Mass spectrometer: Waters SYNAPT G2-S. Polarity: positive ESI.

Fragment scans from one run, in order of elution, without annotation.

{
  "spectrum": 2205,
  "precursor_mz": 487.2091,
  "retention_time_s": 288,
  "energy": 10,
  "peakList": [[54.0353, 7], [148.0027, 8], [159.1124, 7], [166.7972, 6], [172.1141, 9], [199.9655, 16], [206.8695, 18], [214.8021, 31], [233.9175, 7], [256.7506, 10], [267.0433, 7], [290.1304, 6], [351.8243, 7], [355.1692, 24], [378.6763, 10], [382.1506, 12], [403.4316, 9], [433.2498, 19], [450.9749, 13], [463.6555, 18], [487.2033, 81], [487.2152, 100]]
}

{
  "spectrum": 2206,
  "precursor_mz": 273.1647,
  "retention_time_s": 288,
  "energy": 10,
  "peakList": [[75.0215, 14], [82.0604, 18], [119.0857, 15], [129.8791, 23], [172.8604, 20], [186.8683, 16], [192.9155, 42], [194.8516, 14], [215.1418, 27], [230.0822, 37], [255.2034, 29], [273.1666, 100]]
}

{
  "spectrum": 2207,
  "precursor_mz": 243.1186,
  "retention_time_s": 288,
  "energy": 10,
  "peakList": [[129.9813, 34], [144.8631, 44], [149.0019, 73], [204.0886, 37], [212.0755, 44], [243.1184, 100]]
}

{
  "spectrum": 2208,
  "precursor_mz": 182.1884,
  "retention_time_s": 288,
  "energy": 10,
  "peakList": [[69.8825, 34], [96.9717, 48], [100.1122, 100], [104.0519, 36], [117.9737, 32], [143.8967, 61], [156.0945, 34], [172.1854, 34]]
}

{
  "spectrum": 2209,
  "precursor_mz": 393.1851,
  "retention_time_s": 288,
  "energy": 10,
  "peakList": [[69.0447, 21], [157.8227, 18], [158.0165, 23], [186.1383, 39], [203.0491, 34], [209.2177, 17], [253.1912, 33], [277.9573, 20], [327.2442, 33], [358.8927, 25], [377.1898, 36], [393.1892, 100]]
}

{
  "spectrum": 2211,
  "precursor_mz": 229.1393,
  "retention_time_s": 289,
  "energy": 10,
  "peakList": [[148.9098, 8], [167.9125, 7], [173.0127, 14], [175.9645, 7], [214.0693, 10], [217.8265, 19], [229.1394, 100]]
}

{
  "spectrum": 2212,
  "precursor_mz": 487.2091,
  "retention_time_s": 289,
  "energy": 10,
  "peakList": [[80.9531, 12], [83.9155, 6], [158.9961, 14], [185.9322, 6], [231.8770, 8], [240.7865, 7], [305.7645, 7], [328.1452, 18], [349.0950, 28], [380.3652, 11], [392.3131, 6], [410.2678, 7], [410.8256, 12], [433.0913, 14], [439.1824, 7], [448.4554, 8], [465.2162, 7], [487.2096, 100]]
}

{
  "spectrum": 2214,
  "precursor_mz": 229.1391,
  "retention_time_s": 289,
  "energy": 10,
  "peakList": [[67.0482, 4], [85.0988, 10], [119.9017, 5], [160.0021, 14], [192.9061, 12], [215.2446, 10], [222.7451, 5], [229.1400, 100]]
}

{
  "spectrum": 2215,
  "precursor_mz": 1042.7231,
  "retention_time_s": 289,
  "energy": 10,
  "peakList": [[86.0956, 54], [128.9409, 63], [156.1213, 36], [258.1462, 60], [267.0584, 58], [309.1122, 49], [336.8308, 34], [402.3378, 31], [425.4471, 45], [471.2124, 45], [541.6415, 98], [589.6965, 100], [611.5025, 57], [622.2405, 52], [635.2531, 40], [644.6909, 52], [651.5378, 46], [656.6976, 51], [688.0651, 64], [797.3224, 55], [834.9611, 57], [884.4965, 70]]
}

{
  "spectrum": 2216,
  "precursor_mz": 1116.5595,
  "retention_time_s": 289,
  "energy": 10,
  "peakList": [[187.1505, 16], [221.0268, 20], [259.9696, 94], [473.5580, 40], [537.6654, 30], [543.3103, 100], [556.6591, 27], [574.8152, 25], [623.0182, 24], [651.6016, 24], [659.1199, 15], [662.3754, 18], [765.4709, 14], [798.1453, 36], [834.9680, 21], [884.0521, 23], [884.6718, 53], [892.9590, 15], [896.0844, 20], [938.7761, 20], [1023.4125, 15], [1055.6508, 17]]
}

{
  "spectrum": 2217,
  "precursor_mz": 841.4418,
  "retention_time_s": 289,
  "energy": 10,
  "peakList": [[58.9323, 4], [60.9778, 3], [64.9963, 4], [293.9331, 4], [325.0525, 3], [400.4254, 4], [447.4574, 4], [461.9883, 3], [477.3102, 7], [509.1275, 8], [529.9670, 12], [631.2134, 6], [638.8578, 13], [680.6962, 4], [713.3738, 4], [718.8773, 6], [723.7685, 3], [724.2731, 6], [785.8120, 4], [792.0992, 7], [834.4711, 9], [841.4349, 100]]
}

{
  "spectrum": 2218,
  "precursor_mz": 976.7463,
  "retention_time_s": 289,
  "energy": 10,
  "peakList": [[98.0679, 37], [181.0582, 81], [183.1480, 47], [284.8058, 42], [293.0335, 37], [301.1094, 95], [432.9130, 40], [459.4839, 60], [537.9787, 100], [570.2781, 47], [634.8762, 67], [646.5179, 79], [692.6475, 47], [740.5718, 49], [797.3347, 40], [821.3987, 70], [834.9611, 40], [867.4684, 65], [873.9386, 56], [885.4222, 95], [930.3764, 44], [937.1571, 47]]
}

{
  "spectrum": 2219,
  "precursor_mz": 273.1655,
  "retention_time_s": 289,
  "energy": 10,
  "peakList": [[112.9916, 26], [116.9636, 54], [138.0565, 35], [141.9700, 100], [157.1022, 65], [160.1338, 52], [187.9480, 56], [220.8600, 28], [254.1924, 28], [273.1647, 80]]
}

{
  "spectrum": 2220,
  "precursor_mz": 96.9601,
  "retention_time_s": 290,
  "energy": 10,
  "peakList": [[59.7860, 95], [66.3369, 70], [70.0224, 80], [70.1687, 80], [72.5600, 85], [81.1853, 100], [81.4915, 75]]
}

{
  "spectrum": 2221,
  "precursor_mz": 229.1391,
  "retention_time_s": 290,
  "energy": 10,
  "peakList": [[61.9539, 7], [118.9727, 7], [139.1156, 8], [153.1699, 7], [176.9814, 6], [181.0126, 8], [222.0579, 6], [229.1393, 100]]
}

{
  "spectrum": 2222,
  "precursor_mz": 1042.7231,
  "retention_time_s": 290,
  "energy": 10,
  "peakList": [[70.0660, 56], [104.8604, 30], [124.8617, 25], [166.2101, 25], [169.8086, 25], [221.0777, 25], [299.1294, 39], [301.1207, 43], [312.1873, 38], [331.0918, 25], [331.1271, 30], [481.8282, 25], [526.8739, 26], [534.9053, 30], [675.5288, 100], [688.0594, 62], [801.8911, 87], [960.4751, 51], [988.4929, 33], [1013.9797, 54], [1019.9809, 56], [1024.2501, 75]]
}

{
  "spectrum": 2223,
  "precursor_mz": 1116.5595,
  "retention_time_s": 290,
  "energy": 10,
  "peakList": [[110.0131, 24], [113.0461, 24], [115.0501, 29], [170.0617, 45], [283.1743, 37], [284.1896, 31], [450.2740, 37], [522.3010, 61], [650.3692, 97], [673.3959, 74], [753.1960, 55], [763.9254, 100], [798.5136, 26], [804.1389, 85], [834.4682, 32], [900.4731, 58], [955.5305, 26], [962.5485, 32], [981.5920, 82], [1071.7162, 42], [1073.4744, 84], [1080.3414, 56]]
}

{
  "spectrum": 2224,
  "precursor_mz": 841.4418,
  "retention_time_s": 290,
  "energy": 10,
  "peakList": [[95.9432, 16], [154.9398, 15], [196.8471, 15], [291.6866, 17], [384.2236, 17], [399.1012, 18], [410.2544, 15], [415.7438, 15], [567.6701, 16], [599.6636, 18], [633.9829, 51], [658.9768, 16], [679.2941, 24], [687.5466, 17], [729.4689, 15], [777.7279, 16], [827.4947, 20], [839.2799, 37], [841.4412, 100]]
}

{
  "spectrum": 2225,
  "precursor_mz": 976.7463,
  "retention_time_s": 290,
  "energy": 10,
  "peakList": [[73.0059, 26], [125.0947, 37], [181.0636, 40], [247.0355, 33], [322.3081, 26], [449.1038, 35], [449.1720, 28], [492.6024, 26], [495.3740, 58], [539.3073, 70], [547.4798, 26], [577.9792, 25], [578.6990, 40], [676.1748, 33], [741.9348, 100], [806.5050, 35], [823.4973, 26], [843.4510, 33], [882.0926, 58], [883.9760, 70], [967.7159, 53]]
}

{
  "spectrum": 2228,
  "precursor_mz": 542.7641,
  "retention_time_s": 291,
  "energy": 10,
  "peakList": [[159.1146, 1], [224.1552, 1], [296.7491, 1], [312.9996, 1], [376.2191, 2], [407.9251, 2], [427.9996, 1], [437.8238, 3], [450.1779, 2], [460.0362, 1], [461.7477, 1], [462.0702, 2], [485.0999, 3], [494.7419, 2], [510.8994, 2], [515.0035, 2], [522.2690, 3], [527.1633, 2], [527.3203, 2], [534.2585, 2], [534.7589, 2], [542.7617, 100]]
}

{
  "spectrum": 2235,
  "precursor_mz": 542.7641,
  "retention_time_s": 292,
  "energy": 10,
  "peakList": [[87.0436, 4], [170.9499, 3], [262.0288, 3], [270.0506, 3], [287.9879, 4], [308.9995, 3], [316.6581, 3], [392.0945, 3], [396.1729, 5], [396.1824, 3], [414.3305, 3], [459.4261, 8], [463.2085, 3], [471.1936, 4], [477.2088, 3], [486.6988, 4], [490.9648, 4], [497.3033, 4], [530.5522, 3], [531.8615, 3], [533.7536, 4], [542.7670, 100]]
}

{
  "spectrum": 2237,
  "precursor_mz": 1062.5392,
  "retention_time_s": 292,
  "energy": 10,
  "peakList": [[78.0189, 7], [143.8872, 6], [185.0999, 6], [299.2219, 7], [321.9461, 6], [337.0528, 6], [345.7961, 6], [413.3052, 23], [516.1747, 7], [576.3838, 8], [657.3746, 7], [765.4211, 9], [871.2025, 13], [891.2856, 11], [898.7875, 8], [921.4271, 22], [931.9523, 7], [951.4136, 15], [955.8951, 7], [1028.0154, 10], [1032.5410, 20], [1062.5433, 100]]
}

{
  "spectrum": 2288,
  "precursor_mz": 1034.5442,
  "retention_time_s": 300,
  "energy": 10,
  "peakList": [[416.3481, 2], [1034.5442, 100]]
}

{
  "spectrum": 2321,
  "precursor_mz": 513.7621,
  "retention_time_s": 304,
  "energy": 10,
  "peakList": [[109.1008, 4], [112.1141, 1], [120.0215, 1], [121.0990, 1], [147.1155, 2], [239.9089, 1], [255.2116, 1], [256.2113, 1], [314.9789, 1], [353.7064, 1], [378.0716, 1], [389.9705, 1], [411.3850, 2], [413.8031, 1], [442.1910, 2], [442.2037, 7], [465.2097, 2], [470.3074, 1], [479.1539, 2], [504.7480, 3], [505.2516, 1], [513.7616, 100]]
}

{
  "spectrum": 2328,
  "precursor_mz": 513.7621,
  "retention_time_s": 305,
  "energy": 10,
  "peakList": [[67.0795, 2], [122.1546, 2], [187.1457, 4], [242.9788, 3], [297.1184, 10], [340.9074, 5], [380.7189, 3], [390.1316, 3], [401.3260, 3], [415.1461, 4], [428.2194, 3], [428.7805, 3], [442.1942, 10], [443.7031, 6], [447.5296, 3], [448.2426, 4], [463.6651, 3], [464.8517, 7], [489.3153, 3], [491.0330, 3], [505.2559, 18], [513.7587, 100]]
}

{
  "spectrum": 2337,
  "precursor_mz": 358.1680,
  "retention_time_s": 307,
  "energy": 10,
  "peakList": [[70.0636, 21], [140.8947, 47], [164.1262, 20], [176.0319, 100], [182.0298, 32], [183.0987, 18], [185.9219, 18], [191.0380, 39], [208.0376, 20], [230.8233, 18], [239.0446, 51], [242.0540, 43], [258.8077, 59], [261.0240, 61], [266.7705, 72], [268.1114, 20], [295.9402, 18], [308.0759, 64], [313.0923, 29], [329.0762, 24], [330.2781, 30], [333.0466, 18]]
}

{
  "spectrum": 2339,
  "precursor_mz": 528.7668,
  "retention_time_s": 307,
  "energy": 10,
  "peakList": [[161.1312, 2], [163.1521, 1], [199.1456, 1], [329.7386, 1], [333.1826, 1], [347.0892, 1], [408.4196, 1], [439.8887, 1], [456.4102, 1], [461.2849, 1], [462.7526, 1], [473.4145, 1], [479.1343, 1], [518.7447, 1], [519.2576, 1], [519.7569, 3], [519.7645, 1], [520.2578, 1], [520.2672, 1], [520.7641, 1], [520.7853, 1], [528.7658, 100]]
}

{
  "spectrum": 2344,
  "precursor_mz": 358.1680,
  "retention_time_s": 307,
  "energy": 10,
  "peakList": [[85.0259, 32], [98.9768, 38], [110.9745, 45], [132.0902, 32], [134.0950, 49], [136.9905, 41], [152.0210, 89], [165.9887, 48], [172.1246, 100], [185.0081, 30], [202.0075, 26], [227.0240, 55], [235.8507, 30], [248.0489, 47], [253.1982, 40], [314.1502, 74], [316.2593, 37], [317.0872, 44], [321.0403, 38], [332.0739, 30], [352.1624, 95], [358.1652, 78]]
}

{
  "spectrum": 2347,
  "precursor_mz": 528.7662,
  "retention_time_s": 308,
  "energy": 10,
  "peakList": [[126.1259, 1], [159.1160, 1], [161.1308, 1], [255.2076, 1], [322.3716, 1], [398.3419, 1], [404.6899, 1], [423.3897, 1], [426.4626, 1], [439.2334, 1], [462.7456, 2], [483.5306, 1], [490.4890, 1], [496.9912, 1], [501.5294, 1], [518.7568, 2], [519.7606, 7], [520.2534, 2], [520.2750, 1], [520.7667, 1], [524.1808, 1], [528.7659, 100]]
}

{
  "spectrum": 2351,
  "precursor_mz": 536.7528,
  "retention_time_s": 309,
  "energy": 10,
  "peakList": [[106.0742, 2], [126.1283, 3], [127.0364, 6], [201.1638, 2], [204.0676, 3], [274.2214, 2], [299.1564, 2], [331.3199, 2], [345.0429, 2], [378.6964, 2], [390.7852, 2], [414.0744, 2], [416.3475, 5], [422.3201, 2], [435.1117, 4], [437.7042, 2], [455.7165, 4], [468.4633, 2], [471.2346, 3], [488.1972, 2], [528.2484, 2], [536.7552, 100]]
}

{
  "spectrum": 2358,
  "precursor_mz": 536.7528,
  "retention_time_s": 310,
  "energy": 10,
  "peakList": [[85.0280, 6], [126.1234, 5], [190.0036, 5], [201.0052, 6], [203.1636, 7], [223.1420, 4], [271.2007, 5], [273.2130, 4], [287.9926, 6], [351.7732, 5], [354.1316, 5], [360.0471, 8], [366.4208, 7], [379.2265, 5], [398.3353, 10], [402.9797, 6], [408.2563, 4], [506.1190, 7], [506.9012, 6], [527.2552, 5], [528.7305, 6], [536.7538, 100]]
}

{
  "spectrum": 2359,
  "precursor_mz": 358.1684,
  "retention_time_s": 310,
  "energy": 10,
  "peakList": [[67.0531, 28], [69.0678, 32], [97.0298, 100], [114.9547, 32], [121.0988, 86], [161.0294, 56], [163.1300, 40], [180.9710, 40], [181.0670, 29], [201.0053, 74], [202.0088, 69], [215.9804, 38], [231.0126, 26], [261.0230, 30], [273.1549, 22], [286.0339, 20], [314.1542, 39], [324.8500, 37], [335.2897, 21], [335.8101, 25], [338.1650, 31], [358.1718, 76]]
}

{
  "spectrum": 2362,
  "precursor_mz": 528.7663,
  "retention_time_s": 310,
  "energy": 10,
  "peakList": [[185.0052, 1], [206.0606, 1], [222.0890, 1], [291.8527, 1], [376.1802, 1], [423.0735, 1], [438.2402, 1], [453.7422, 1], [457.1969, 1], [457.2061, 1], [457.7079, 1], [458.2084, 1], [462.7467, 1], [463.2472, 1], [479.1317, 1], [505.0907, 1], [519.2581, 1], [519.7615, 5], [520.2580, 2], [520.7609, 1], [524.1162, 1], [528.7664, 100]]
}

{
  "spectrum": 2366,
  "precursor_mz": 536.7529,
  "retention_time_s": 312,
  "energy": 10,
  "peakList": [[67.0384, 17], [80.8817, 10], [91.0546, 20], [97.0278, 20], [116.0589, 18], [126.1260, 11], [128.0576, 13], [129.8893, 11], [152.9836, 18], [175.0807, 14], [236.9800, 14], [256.2085, 16], [262.7563, 30], [265.1725, 12], [322.3008, 11], [325.6683, 11], [337.0698, 14], [389.7101, 20], [394.8789, 13], [444.1902, 15], [536.7458, 84], [536.7590, 100]]
}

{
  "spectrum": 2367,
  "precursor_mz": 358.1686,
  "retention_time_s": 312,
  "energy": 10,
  "peakList": [[61.0055, 7], [88.9526, 7], [97.0295, 20], [98.9735, 30], [110.0549, 7], [133.1635, 7], [135.8874, 8], [145.0982, 19], [159.1154, 20], [168.0729, 7], [186.0345, 16], [191.9841, 13], [199.9941, 9], [201.0094, 22], [269.7133, 8], [308.6807, 32], [316.2670, 13], [339.0806, 11], [345.2068, 14], [350.3664, 7], [358.1666, 56], [358.1721, 100]]
}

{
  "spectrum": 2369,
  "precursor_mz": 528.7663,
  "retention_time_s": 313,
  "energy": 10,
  "peakList": [[115.0394, 1], [185.0308, 1], [237.0322, 1], [390.7719, 1], [391.1796, 1], [400.3470, 1], [434.0983, 1], [442.1061, 1], [453.7430, 1], [457.2011, 1], [462.7444, 2], [479.1306, 1], [481.7778, 1], [519.7550, 1], [519.7704, 1], [520.0771, 1], [520.2535, 1], [520.2640, 1], [520.7676, 1], [521.2567, 1], [525.0872, 1], [528.7663, 100]]
}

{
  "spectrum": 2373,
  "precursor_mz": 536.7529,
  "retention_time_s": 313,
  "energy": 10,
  "peakList": [[110.9728, 4], [143.9665, 5], [218.1142, 4], [234.0656, 5], [254.9715, 6], [255.2073, 8], [267.8680, 4], [331.0979, 7], [345.0566, 7], [351.7300, 4], [356.1356, 13], [409.2023, 5], [416.3428, 14], [438.1174, 9], [454.7002, 4], [470.5050, 6], [470.5420, 6], [492.7285, 9], [495.4975, 7], [512.7839, 4], [536.7527, 100]]
}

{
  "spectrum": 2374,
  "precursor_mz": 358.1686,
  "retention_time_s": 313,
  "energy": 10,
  "peakList": [[80.0982, 25], [110.9744, 34], [127.8735, 23], [145.0986, 33], [153.1108, 34], [187.9990, 26], [248.0574, 71], [255.2106, 36], [265.1899, 28], [285.0313, 30], [308.1639, 75], [317.0494, 23], [318.2116, 25], [346.6966, 26], [352.1237, 23], [358.1735, 100]]
}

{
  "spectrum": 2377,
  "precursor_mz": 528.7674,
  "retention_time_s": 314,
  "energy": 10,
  "peakList": [[93.0683, 1], [93.0735, 1], [123.0516, 1], [126.1285, 1], [186.1911, 1], [242.8967, 1], [248.9049, 1], [257.2206, 1], [273.2244, 1], [309.6863, 1], [326.9750, 1], [416.9218, 1], [457.2027, 2], [457.7039, 1], [462.7442, 1], [501.4362, 1], [511.0978, 1], [519.2554, 1], [519.7558, 1], [519.7696, 3], [520.2584, 3], [528.7684, 100]]
}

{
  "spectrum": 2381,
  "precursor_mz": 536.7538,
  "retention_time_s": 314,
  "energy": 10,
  "peakList": [[99.0440, 14], [107.8922, 100], [126.0266, 11], [126.1506, 7], [223.0867, 5], [255.2074, 9], [309.2491, 5], [313.9267, 5], [358.0331, 8], [367.9362, 5], [375.7954, 11], [416.3546, 11], [445.8203, 13], [454.1388, 11], [455.3599, 12], [458.0764, 7], [464.7109, 13], [473.2363, 13], [481.9652, 10], [488.9985, 17], [525.6028, 9], [536.7531, 67]]
}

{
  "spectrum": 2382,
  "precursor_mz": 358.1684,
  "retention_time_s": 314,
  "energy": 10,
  "peakList": [[73.0024, 19], [98.9752, 100], [100.1061, 19], [143.9678, 55], [149.1299, 46], [158.9964, 40], [161.1309, 19], [182.0318, 73], [189.1243, 23], [201.0030, 42], [201.0081, 48], [201.1109, 38], [208.8988, 23], [225.1612, 32], [261.0269, 22], [263.2348, 19], [274.2255, 23], [278.0750, 90], [298.9257, 21], [308.0740, 50], [312.9923, 19], [330.2824, 78]]
}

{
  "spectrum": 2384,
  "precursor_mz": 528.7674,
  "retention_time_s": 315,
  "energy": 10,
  "peakList": [[126.1260, 2], [203.0624, 1], [402.7193, 1], [412.0498, 1], [447.7416, 1], [449.2458, 1], [449.7346, 1], [457.1970, 2], [457.7043, 2], [462.7462, 1], [479.1350, 1], [485.4823, 1], [493.7427, 1], [497.1480, 1], [499.7372, 1], [518.1378, 1], [519.7526, 1], [519.7663, 2], [520.2618, 4], [521.7693, 1], [526.7367, 1], [528.7672, 100]]
}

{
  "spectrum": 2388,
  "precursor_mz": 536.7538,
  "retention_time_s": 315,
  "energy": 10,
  "peakList": [[68.0748, 5], [105.0703, 12], [127.0399, 6], [127.1299, 8], [233.1082, 4], [239.8986, 11], [255.2080, 13], [263.1713, 5], [308.8960, 9], [326.1393, 14], [337.0774, 13], [369.2742, 4], [374.7654, 24], [375.1594, 5], [382.2051, 5], [396.3255, 13], [416.3464, 6], [417.3472, 5], [423.0763, 5], [470.7242, 7], [479.9323, 15], [536.7587, 100]]
}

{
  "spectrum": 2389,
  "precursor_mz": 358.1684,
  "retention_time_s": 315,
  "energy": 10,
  "peakList": [[73.0208, 21], [96.0047, 11], [158.9936, 21], [182.0328, 39], [189.8680, 11], [190.1596, 18], [191.8435, 11], [201.0063, 34], [206.9942, 15], [233.8350, 23], [242.0564, 50], [252.7371, 12], [253.1104, 11], [261.0256, 11], [304.0938, 37], [314.1532, 100], [316.2705, 16], [324.2329, 11], [329.0736, 43], [358.1693, 58]]
}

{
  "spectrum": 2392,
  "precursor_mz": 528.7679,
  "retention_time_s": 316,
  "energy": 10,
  "peakList": [[147.1176, 1], [262.8539, 1], [297.1309, 1], [359.2697, 1], [407.1102, 1], [444.5164, 1], [454.7397, 1], [458.2164, 1], [462.7416, 1], [464.2589, 1], [468.7457, 1], [478.4040, 1], [502.5250, 1], [519.7621, 2], [520.2600, 3], [520.2719, 2], [520.7530, 1], [520.7676, 2], [528.7667, 100]]
}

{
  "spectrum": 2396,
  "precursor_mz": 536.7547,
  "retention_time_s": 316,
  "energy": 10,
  "peakList": [[64.9509, 4], [80.9005, 4], [144.1225, 8], [177.1246, 4], [201.0066, 4], [241.1147, 4], [255.2071, 5], [256.2143, 6], [273.2240, 9], [282.9655, 4], [313.0898, 5], [398.3282, 5], [410.3143, 4], [412.3346, 4], [417.3505, 4], [419.1668, 4], [455.8356, 6], [486.4377, 10], [513.3012, 3], [519.7357, 9], [528.2504, 23], [536.7568, 100]]
}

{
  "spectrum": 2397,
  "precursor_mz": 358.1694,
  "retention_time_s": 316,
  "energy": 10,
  "peakList": [[51.0249, 14], [78.9872, 14], [130.0388, 15], [205.0699, 14], [214.9849, 47], [233.0503, 62], [252.0871, 16], [255.2063, 19], [263.0594, 46], [307.8438, 60], [329.0846, 31], [331.1987, 57], [339.4013, 14], [341.9056, 19], [354.0412, 14], [358.1732, 100]]
}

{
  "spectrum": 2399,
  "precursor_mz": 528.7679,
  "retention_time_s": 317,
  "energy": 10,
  "peakList": [[95.0485, 1], [163.1490, 1], [164.1435, 1], [167.9821, 1], [256.1403, 1], [347.0931, 1], [413.8329, 1], [444.9070, 1], [445.3286, 1], [447.7393, 1], [453.7477, 1], [462.7473, 3], [463.2491, 1], [465.0375, 1], [479.1309, 2], [480.1939, 1], [512.3946, 1], [518.7518, 1], [519.7011, 1], [519.7592, 9], [520.2675, 3], [528.7667, 100]]
}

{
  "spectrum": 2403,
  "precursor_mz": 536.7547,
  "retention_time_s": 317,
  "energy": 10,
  "peakList": [[62.0211, 2], [80.0826, 3], [90.0560, 2], [98.0716, 5], [145.1074, 4], [200.9908, 7], [255.2091, 4], [257.2281, 4], [305.0323, 4], [313.9097, 7], [375.2177, 3], [377.2163, 7], [380.3317, 3], [400.6895, 2], [415.3401, 3], [437.2413, 4], [448.0119, 6], [452.9289, 2], [488.3940, 6], [489.8591, 3], [506.9220, 5], [536.7559, 100]]
}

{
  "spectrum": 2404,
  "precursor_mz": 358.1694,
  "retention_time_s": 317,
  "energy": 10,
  "peakList": [[70.0654, 5], [96.9234, 4], [101.9672, 4], [158.9964, 7], [161.1332, 16], [170.9294, 8], [171.2109, 7], [201.0063, 12], [210.0660, 7], [225.2255, 10], [237.8367, 12], [249.1514, 4], [261.0305, 8], [263.0610, 16], [270.8052, 7], [279.8745, 7], [279.9914, 5], [297.2149, 17], [308.1748, 6], [358.1711, 100]]
}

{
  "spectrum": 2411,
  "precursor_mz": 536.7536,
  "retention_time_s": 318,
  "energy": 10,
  "peakList": [[61.9333, 2], [113.8704, 2], [124.9938, 4], [126.1274, 5], [137.0755, 2], [140.9284, 6], [161.1287, 4], [255.2126, 3], [281.8753, 2], [350.1621, 3], [350.6668, 2], [371.3879, 2], [397.8347, 2], [408.7960, 2], [416.3501, 3], [418.0334, 3], [452.7149, 3], [486.7923, 2], [491.0381, 5], [498.4345, 2], [500.7156, 3], [536.7543, 100]]
}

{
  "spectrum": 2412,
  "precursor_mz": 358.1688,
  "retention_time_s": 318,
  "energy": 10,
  "peakList": [[75.0749, 20], [84.9586, 41], [86.8941, 20], [89.0738, 20], [125.0387, 19], [143.0130, 32], [156.9536, 32], [158.9964, 20], [167.0382, 68], [218.9244, 27], [221.8807, 24], [239.0926, 19], [242.0515, 64], [263.0607, 48], [266.8978, 19], [301.9129, 32], [304.2605, 31], [310.7999, 100], [315.1541, 47], [335.2647, 20], [340.9545, 19], [345.0339, 43]]
}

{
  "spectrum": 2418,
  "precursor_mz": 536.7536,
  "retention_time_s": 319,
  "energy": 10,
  "peakList": [[64.9380, 11], [67.0544, 25], [100.8651, 12], [125.9961, 10], [225.1596, 25], [228.9184, 17], [255.2113, 16], [309.7260, 14], [328.1100, 11], [343.1878, 10], [416.3580, 13], [417.2632, 21], [417.3565, 11], [527.4818, 24], [536.7556, 100]]
}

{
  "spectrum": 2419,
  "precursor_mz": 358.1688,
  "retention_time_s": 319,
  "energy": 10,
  "peakList": [[82.9073, 28], [107.0833, 37], [164.8715, 28], [184.8266, 28], [201.0079, 52], [218.0464, 57], [236.8852, 50], [249.0280, 78], [261.0266, 43], [282.2267, 48], [303.0508, 63], [307.1598, 87], [308.0718, 100], [309.1705, 30], [316.9368, 50], [328.0318, 83], [341.9816, 28], [345.0443, 41]]
}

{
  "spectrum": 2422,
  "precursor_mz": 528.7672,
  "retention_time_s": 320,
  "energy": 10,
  "peakList": [[124.1076, 1], [126.1259, 1], [147.1132, 1], [179.0741, 1], [201.8709, 1], [320.7678, 1], [375.1288, 2], [380.3396, 1], [382.4561, 2], [403.0546, 1], [408.2808, 1], [452.1097, 1], [460.2082, 1], [479.1339, 1], [509.1513, 1], [519.7639, 4], [519.8024, 1], [520.2612, 1], [520.2761, 1], [520.7653, 2], [521.2567, 2], [528.7671, 100]]
}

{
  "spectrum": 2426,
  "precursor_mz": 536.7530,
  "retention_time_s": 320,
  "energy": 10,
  "peakList": [[126.0808, 7], [133.0996, 8], [215.1224, 5], [215.1755, 20], [240.1254, 9], [253.0248, 5], [261.0269, 13], [318.7748, 5], [369.6713, 5], [375.9792, 5], [394.6784, 6], [429.2068, 8], [475.7909, 5], [492.0042, 5], [494.2478, 7], [511.3303, 5], [511.9087, 8], [528.8679, 8], [536.7505, 100]]
}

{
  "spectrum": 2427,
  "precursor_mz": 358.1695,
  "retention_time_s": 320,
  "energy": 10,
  "peakList": [[67.0134, 30], [105.0694, 57], [110.9740, 80], [149.1319, 41], [170.9424, 67], [196.0771, 30], [201.0045, 100], [231.0163, 30], [255.2103, 57], [268.1005, 30], [290.7659, 30], [332.8942, 33], [358.1653, 63]]
}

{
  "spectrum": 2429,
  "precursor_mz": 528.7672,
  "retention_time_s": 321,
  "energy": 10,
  "peakList": [[121.0996, 1], [326.8880, 1], [329.2671, 1], [393.4025, 1], [416.3474, 1], [418.3066, 1], [419.2509, 1], [427.7408, 1], [443.0607, 1], [457.1974, 1], [463.2473, 1], [483.3585, 1], [499.2878, 1], [499.3385, 1], [512.2755, 1], [515.3928, 1], [519.2457, 1], [519.7635, 1], [520.2561, 3], [522.2099, 1], [525.0828, 1], [528.7674, 100]]
}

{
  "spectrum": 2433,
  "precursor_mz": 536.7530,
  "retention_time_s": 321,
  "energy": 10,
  "peakList": [[105.9260, 8], [121.1035, 11], [141.0735, 8], [147.1158, 16], [177.1586, 16], [189.1662, 14], [201.0040, 10], [219.8930, 10], [262.0625, 23], [300.0187, 9], [325.1143, 15], [346.0358, 16], [361.7317, 17], [372.7030, 11], [391.1394, 19], [399.3348, 15], [413.1152, 15], [433.8156, 9], [441.8121, 13], [475.8377, 19], [532.3341, 15], [536.7538, 100]]
}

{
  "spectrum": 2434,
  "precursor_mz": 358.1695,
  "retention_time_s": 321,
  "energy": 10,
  "peakList": [[97.0267, 18], [104.0543, 21], [119.0886, 18], [145.1249, 26], [147.1131, 38], [191.8500, 20], [201.0048, 100], [238.9019, 21], [242.0471, 17], [242.0553, 57], [255.2113, 20], [256.9332, 26], [261.0255, 25], [271.9362, 50], [358.1696, 42]]
}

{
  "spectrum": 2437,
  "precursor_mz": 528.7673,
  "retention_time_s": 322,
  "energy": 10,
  "peakList": [[99.9944, 6], [137.0955, 1], [192.0075, 1], [255.2074, 1], [315.2895, 1], [376.1749, 1], [379.3868, 1], [392.4707, 1], [420.2799, 1], [430.1444, 1], [451.0522, 1], [462.7443, 1], [463.2566, 1], [484.8290, 1], [516.5580, 1], [519.2620, 1], [519.7601, 5], [520.2556, 2], [520.2737, 4], [520.7626, 1], [524.8451, 1], [528.7681, 100]]
}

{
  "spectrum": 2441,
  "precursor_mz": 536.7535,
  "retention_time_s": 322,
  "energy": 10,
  "peakList": [[68.9831, 7], [78.0835, 7], [85.0021, 7], [90.0206, 8], [137.8724, 7], [148.0077, 8], [154.0640, 9], [243.1155, 7], [272.9135, 8], [327.8380, 17], [414.7560, 9], [416.3509, 9], [436.0195, 7], [453.0394, 8], [472.7141, 17], [475.4002, 7], [482.1378, 7], [492.7363, 7], [514.1827, 38], [518.1873, 13], [536.7468, 75], [536.7578, 100]]
}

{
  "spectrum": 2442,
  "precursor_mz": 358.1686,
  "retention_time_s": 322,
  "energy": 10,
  "peakList": [[105.8813, 7], [105.9542, 7], [150.1250, 8], [160.1142, 12], [176.0352, 16], [176.8523, 100], [210.1383, 12], [214.9627, 7], [231.0196, 13], [243.0558, 7], [247.1324, 11], [276.8434, 7], [314.1621, 24], [316.7865, 13], [318.0659, 7], [338.0797, 12], [345.0388, 16], [349.0404, 14]]
}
